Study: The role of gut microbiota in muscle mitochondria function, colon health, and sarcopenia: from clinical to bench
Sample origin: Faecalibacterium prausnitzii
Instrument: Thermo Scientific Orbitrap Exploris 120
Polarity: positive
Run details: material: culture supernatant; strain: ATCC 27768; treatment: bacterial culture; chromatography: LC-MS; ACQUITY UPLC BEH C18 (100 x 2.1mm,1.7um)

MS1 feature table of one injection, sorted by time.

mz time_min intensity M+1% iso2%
442.1 1.66 3.1e5 - -
872.1 1.66 2.5e5 - -
552.1 1.67 3.7e5 - -
267.1 1.67 3.4e5 - -
501.1 1.67 3.3e5 - -
658.1 1.67 2.2e5 - -
875.1 1.68 2.5e5 - -
393.0 1.69 3.3e5 - -
444.1 1.70 7.3e5 27 -
255.1 1.70 6.7e5 - -
1196.1 1.70 4.5e5 - -
88.1 1.71 8.1e5 - -
162.1 1.71 2.7e5 - -
1198.1 1.71 2.4e5 - -
259.1 1.73 1.5e6 - -
335.2 1.73 8.2e5 - -
204.1 1.73 5.4e5 - -
110.1 1.73 5.4e5 - -
448.0 1.73 5.2e5 - -
367.2 1.73 2.5e5 - -
446.1 1.74 9.0e5 - -
309.1 1.74 7.2e5 - -
82.1 1.74 6.0e5 - -
471.3 1.74 5.1e5 - -
1033.1 1.74 4.2e5 - -
453.3 1.74 2.8e5 - -
155.1 1.74 2.7e5 - -
271.2 1.75 2.7e6 - -
313.1 1.75 1.9e6 - -
225.1 1.75 1.7e6 - -
491.2 1.75 1.3e6 - -
390.2 1.75 1.1e6 - -
457.3 1.75 4.8e5 - -
212.1 1.75 4.7e5 - -
395.2 1.75 4.3e5 - -
196.1 1.75 2.6e5 - -
201.1 1.76 1.6e6 22 -
187.1 1.76 1.4e6 - -
173.1 1.76 1.4e6 - -
213.1 1.76 8.9e5 - -
655.4 1.76 3.4e5 - -
333.2 1.76 2.5e5 - -
352.2 1.77 7.8e5 - -
548.2 1.77 7.8e5 - -
417.2 1.77 6.7e5 - -
586.3 1.77 6.3e5 - -
223.1 1.77 5.3e5 - -
108.1 1.77 5.3e5 - -
120.1 1.77 4.9e5 - -
578.4 1.77 4.8e5 - -
126.1 1.77 4.7e5 - -
600.3 1.77 4.6e5 - -
368.2 1.77 3.9e5 - -
334.2 1.77 3.4e5 - -
149.1 1.77 3.2e5 - -
362.2 1.78 2.0e6 - -
763.4 1.78 1.4e6 40 -
366.2 1.78 1.2e6 - -
247.1 1.78 9.9e5 - -
605.2 1.78 9.5e5 35 -
183.1 1.78 7.0e5 - -
382.2 1.78 5.5e5 - -
240.1 1.78 4.1e5 - -
737.4 1.78 3.1e5 - -
842.4 1.78 2.8e5 - -
388.2 1.78 2.3e5 - -
151.1 1.78 2.2e5 - -
216.2 1.79 1.6e6 17 -
190.0 1.79 1.1e6 - -
536.3 1.79 6.3e5 - -
551.2 1.79 4.6e5 - -
358.2 1.79 3.8e5 - -
529.3 1.79 2.2e5 - -
234.2 1.80 2.4e6 - -
261.1 1.80 1.5e6 - -
440.2 1.80 1.3e6 22 -
176.0 1.80 4.4e5 - -
445.2 1.80 3.8e5 - -
226.1 1.80 2.5e5 - -
291.2 1.81 8.2e5 - -
326.2 1.81 6.6e5 - -
280.2 1.81 3.1e5 - -
350.2 1.83 2.6e6 18 -
182.1 1.83 9.0e5 - -
556.3 1.83 6.5e5 - -
537.3 1.83 3.9e5 - -
372.2 1.83 3.8e5 - -
462.1 1.83 3.6e5 - -
668.4 1.83 3.2e5 - -
538.3 1.84 3.0e6 24 -
270.1 1.84 1.5e6 - -
290.1 1.84 1.1e6 - -
421.2 1.84 1.1e6 - -
406.2 1.84 9.6e5 - -
446.2 1.84 9.1e5 - -
688.3 1.84 8.8e5 - -
554.3 1.84 7.9e5 - -
207.1 1.84 6.5e5 - -
724.3 1.84 5.7e5 - -
307.2 1.84 5.4e5 - -
643.3 1.84 4.7e5 - -
419.2 1.84 4.6e5 - -
287.2 1.84 3.2e5 - -
443.3 1.85 2.3e6 27 -
324.2 1.85 2.3e6 14 -
323.1 1.85 1.9e6 - -
285.1 1.85 1.4e6 - -
222.1 1.85 1.3e6 - -
523.3 1.85 7.4e5 36 -
312.2 1.85 7.1e5 - -
374.2 1.85 6.0e5 - -
449.3 1.85 5.8e5 - -
535.3 1.85 5.6e5 - -
525.3 1.85 4.1e5 - -
130.1 1.85 4.1e5 - -
654.3 1.85 3.5e5 - -
217.1 1.85 3.5e5 - -
465.3 1.85 3.0e5 - -
580.3 1.85 2.8e5 - -
148.1 1.85 2.5e5 - -
521.3 1.85 2.4e5 - -
141.1 1.85 2.3e5 - -
355.2 1.85 2.2e5 - -
97.1 1.86 2.4e6 11 -
219.1 1.86 1.7e6 - -
205.1 1.86 9.2e5 - -
340.2 1.86 9.0e5 - -
150.1 1.86 8.1e5 - -
271.2 1.86 6.9e5 - -
103.1 1.86 6.5e5 - -
467.2 1.86 3.1e5 - -
634.4 1.86 2.8e5 - -
87.1 1.86 2.6e5 - -
137.1 1.87 1.1e6 - -
100.1 1.87 9.9e5 - -
385.2 1.87 3.8e5 - -
481.2 1.87 2.5e5 - -
588.3 1.87 2.4e5 - -
640.3 1.87 2.2e5 - -
273.1 1.88 2.6e6 14 -
652.3 1.88 1.9e6 42 -
690.3 1.88 9.8e5 - -
289.1 1.88 9.3e5 - -
310.2 1.88 6.5e5 21 -
144.1 1.88 6.2e5 - -
294.1 1.88 6.0e5 - -
370.2 1.88 6.0e5 - -
765.4 1.88 5.1e5 37 -
574.4 1.88 4.8e5 39 -
456.2 1.88 3.9e5 - -
484.3 1.88 3.2e5 - -
161.1 1.88 2.9e5 - -
775.4 1.88 2.7e5 - -
411.2 1.88 2.2e5 - -
215.1 1.89 2.6e6 - -
412.2 1.89 1.9e6 19 -
259.1 1.89 1.6e6 - -
707.4 1.89 9.8e5 33 -
168.1 1.89 7.9e5 - -
415.3 1.89 7.4e5 - -
428.2 1.89 6.9e5 - -
469.3 1.89 6.7e5 - -
801.4 1.89 4.6e5 62 -
583.4 1.89 3.7e5 50 -
206.1 1.89 3.4e5 - -
403.2 1.89 3.1e5 33 -
576.3 1.89 3.1e5 - -
364.2 1.89 2.4e5 - -
491.3 1.89 2.3e5 - -
380.2 1.90 2.1e6 16 -
428.3 1.90 2.1e6 - -
170.1 1.90 1.6e6 - -
228.1 1.90 9.5e5 - -
497.2 1.90 4.2e5 - -
393.2 1.90 3.7e5 - -
431.2 1.90 3.6e5 - -
241.1 1.90 3.4e5 - -
703.4 1.90 3.4e5 - -
410.2 1.90 3.2e5 - -
405.2 1.90 3.0e5 - -
725.4 1.90 2.9e5 - -
339.1 1.90 2.7e5 - -
194.1 1.90 2.5e5 - -
408.2 1.91 1.5e6 - -
326.2 1.91 1.2e6 - -
384.2 1.91 2.9e5 - -
430.3 1.91 2.7e5 - -
517.2 1.91 2.6e5 - -
473.3 1.92 2.3e6 - -
184.1 1.92 1.1e6 - -
540.4 1.92 9.6e5 28 -
689.4 1.92 6.4e5 - -
503.3 1.92 5.2e5 - -
495.3 1.92 5.1e5 - -
649.4 1.92 4.2e5 54 -
156.1 1.92 3.9e5 - -
718.3 1.92 2.7e5 - -
562.3 1.92 2.6e5 - -
627.4 1.92 2.4e5 - -
298.1 1.94 1.5e6 - -
152.1 1.94 6.8e5 - -
277.1 1.94 5.6e5 - -
258.1 1.94 5.1e5 - -
99.1 1.94 4.1e5 - -
642.3 1.94 3.3e5 - -
348.2 1.94 2.9e5 - -
254.1 1.94 2.3e5 - -
247.1 1.95 1.7e6 15 -
242.1 1.95 1.7e6 - -
332.2 1.95 1.5e6 - -
470.3 1.95 1.4e6 - -
186.1 1.95 1.4e6 - -
322.2 1.95 8.1e5 - -
351.1 1.95 5.8e5 - -
554.4 1.95 3.0e5 - -
564.3 1.96 2.2e6 21 -
233.1 1.96 1.9e6 - -
169.1 1.96 1.8e6 - -
163.1 1.96 1.4e6 20 18
693.4 1.96 1.3e6 54 -
489.3 1.96 1.3e6 35 -
389.2 1.96 1.2e6 - -
435.3 1.96 9.5e5 - -
287.1 1.96 9.1e5 - -
338.2 1.96 8.4e5 - -
733.4 1.96 5.8e5 - -
639.4 1.96 5.6e5 - -
731.4 1.96 5.3e5 - -
522.3 1.96 5.1e5 - -
321.1 1.96 5.1e5 - -
288.2 1.96 4.3e5 - -
705.4 1.96 3.9e5 - -
711.4 1.96 3.3e5 - -
262.1 1.96 3.3e5 - -
272.2 1.96 3.3e5 - -
230.1 1.96 3.3e5 - -
442.3 1.96 3.1e5 - -
416.3 1.96 3.0e5 - -
432.2 1.96 2.5e5 - -
753.4 1.96 2.3e5 - -
586.4 1.97 2.4e6 36 -
544.4 1.97 1.4e6 32 -
478.3 1.97 2.6e5 - -
181.1 1.98 1.7e6 - -
354.1 1.98 1.4e6 - -
598.3 1.98 1.3e6 41 -
350.2 1.98 1.0e6 - -
463.2 1.98 8.8e5 43 -
524.3 1.98 7.8e5 - -
192.1 1.98 7.3e5 16 -
618.4 1.98 4.4e5 36 -
110.1 1.98 4.2e5 - -
508.3 1.98 2.5e5 - -
261.1 1.99 2.6e6 - -
342.2 1.99 2.5e6 - -
620.4 1.99 1.9e6 35 -
582.3 1.99 1.0e6 - -
461.3 1.99 7.0e5 - -
574.4 1.99 5.2e5 - -
616.4 1.99 4.8e5 - -
136.1 1.99 3.8e5 - -
719.4 1.99 3.2e5 - -
732.4 1.99 3.0e5 - -
485.2 1.99 2.6e5 - -
560.4 1.99 2.3e5 - -
727.4 1.99 2.2e5 - -
374.2 2.00 2.8e6 - -
672.4 2.00 2.3e6 22 -
365.2 2.00 2.1e6 - -
396.2 2.00 5.2e5 - -
709.4 2.00 3.7e5 - -
339.2 2.00 2.9e5 - -
106.1 2.01 2.7e6 - -
635.3 2.01 1.6e6 35 -
253.2 2.01 1.6e6 - -
259.2 2.01 1.1e6 - -
830.5 2.01 1.1e6 50 -
293.1 2.01 4.6e5 - -
501.3 2.01 4.2e5 - -
414.2 2.01 2.6e5 - -
188.1 2.02 3.4e6 13 -
600.3 2.02 3.3e6 38 -
310.2 2.02 2.7e6 17 -
183.1 2.02 2.5e6 - -
592.3 2.02 2.1e6 19 -
211.1 2.02 1.3e6 - -
362.2 2.02 1.3e6 - -
622.3 2.02 1.2e6 45 -
72.1 2.02 1.2e6 - -
398.2 2.02 9.2e5 - -
384.2 2.02 8.5e5 - -
172.0 2.02 6.1e5 - -
685.4 2.02 5.2e5 - -
422.3 2.02 5.1e5 - -
566.4 2.02 5.1e5 - -
246.1 2.02 5.0e5 - -
477.3 2.02 4.8e5 - -
277.1 2.02 4.2e5 - -
340.2 2.02 3.4e5 - -
547.3 2.02 3.4e5 - -
749.4 2.02 3.4e5 - -
751.4 2.02 2.6e5 - -
738.4 2.02 2.6e5 - -
216.1 2.03 2.8e6 - -
588.4 2.03 2.8e6 32 12
199.1 2.03 1.5e6 - -
455.3 2.03 1.3e6 23 -
237.2 2.03 1.2e6 - -
358.2 2.03 1.1e6 - -
638.3 2.03 9.4e5 - -
282.1 2.03 6.5e5 - -
225.2 2.03 5.5e5 - -
730.4 2.03 5.2e5 - -
626.3 2.03 3.6e5 - -
745.4 2.03 2.5e5 - -
784.4 2.03 2.3e5 74 -
415.3 2.05 1.2e6 - -
465.2 2.05 1.1e6 - -
656.3 2.05 9.2e5 - -
703.4 2.05 8.8e5 42 -
562.4 2.05 7.4e5 43 -
142.1 2.05 7.0e5 - -
802.5 2.05 5.9e5 60 -
532.3 2.05 5.6e5 - -
734.4 2.05 4.0e5 - -
584.3 2.05 4.0e5 - -
875.5 2.05 3.8e5 42 -
485.3 2.05 3.4e5 33 -
716.4 2.05 3.2e5 56 -
691.4 2.05 2.8e5 - -
437.3 2.05 2.8e5 - -
193.1 2.05 2.4e5 - -
514.4 2.05 2.2e5 - -
604.3 2.06 3.0e6 31 19
675.4 2.06 2.6e6 41 16
230.1 2.06 9.7e5 - -
275.2 2.06 7.7e5 13 -
150.1 2.06 7.2e5 - -
624.3 2.06 6.6e5 - -
101.1 2.06 5.8e5 - -
515.3 2.06 5.2e5 - -
260.1 2.06 3.6e5 - -
154.1 2.06 2.8e5 - -
782.5 2.06 2.4e5 62 -
713.4 2.06 2.4e5 - -
571.3 2.06 2.2e5 - -
378.2 2.07 1.8e6 21 -
394.2 2.07 7.5e5 - -
733.4 2.07 5.2e5 - -
447.2 2.07 4.1e5 - -
776.5 2.07 3.8e5 - -
739.4 2.07 3.6e5 38 -
804.4 2.07 3.5e5 - -
338.2 2.07 3.3e5 - -
493.3 2.07 2.4e5 - -
401.3 2.08 2.3e6 25 -
185.1 2.08 1.6e6 - -
220.1 2.08 1.3e6 - -
285.2 2.08 8.7e5 - -
221.1 2.08 8.4e5 - -
683.4 2.08 8.3e5 - -
266.2 2.08 5.5e5 - -
754.5 2.08 5.2e5 - -
705.4 2.08 4.3e5 - -
711.4 2.08 4.1e5 - -
267.1 2.08 4.0e5 - -
258.1 2.08 3.9e5 - -
618.3 2.08 3.7e5 - -
478.3 2.08 3.4e5 - -
576.3 2.08 2.5e5 - -
176.1 2.08 2.5e5 - -
425.3 2.08 2.4e5 - -
747.4 2.08 2.3e5 - -
370.2 2.09 2.8e6 21 -
149.1 2.09 2.4e6 - -
350.2 2.09 2.3e6 15 -
116.1 2.09 1.6e6 - -
655.4 2.09 9.9e5 33 -
257.1 2.09 7.6e5 - -
325.2 2.09 5.4e5 - -
127.1 2.09 5.1e5 - -
487.3 2.09 4.3e5 37 -
697.4 2.09 3.7e5 - -
157.1 2.09 3.3e5 - -
650.4 2.09 2.9e5 - -
475.3 2.10 3.4e6 27 -
137.1 2.10 2.8e6 - -
227.1 2.10 2.5e6 - -
392.2 2.10 1.5e6 19 -
479.1 2.10 7.4e5 - -
327.1 2.10 7.0e5 - -
353.2 2.10 6.6e5 - -
388.2 2.10 6.0e5 - -
525.3 2.10 5.5e5 - -
423.3 2.10 5.4e5 - -
446.3 2.10 4.7e5 - -
484.3 2.10 4.3e5 - -
321.2 2.10 3.7e5 - -
247.1 2.11 2.9e6 16 -
153.0 2.11 1.9e6 - -
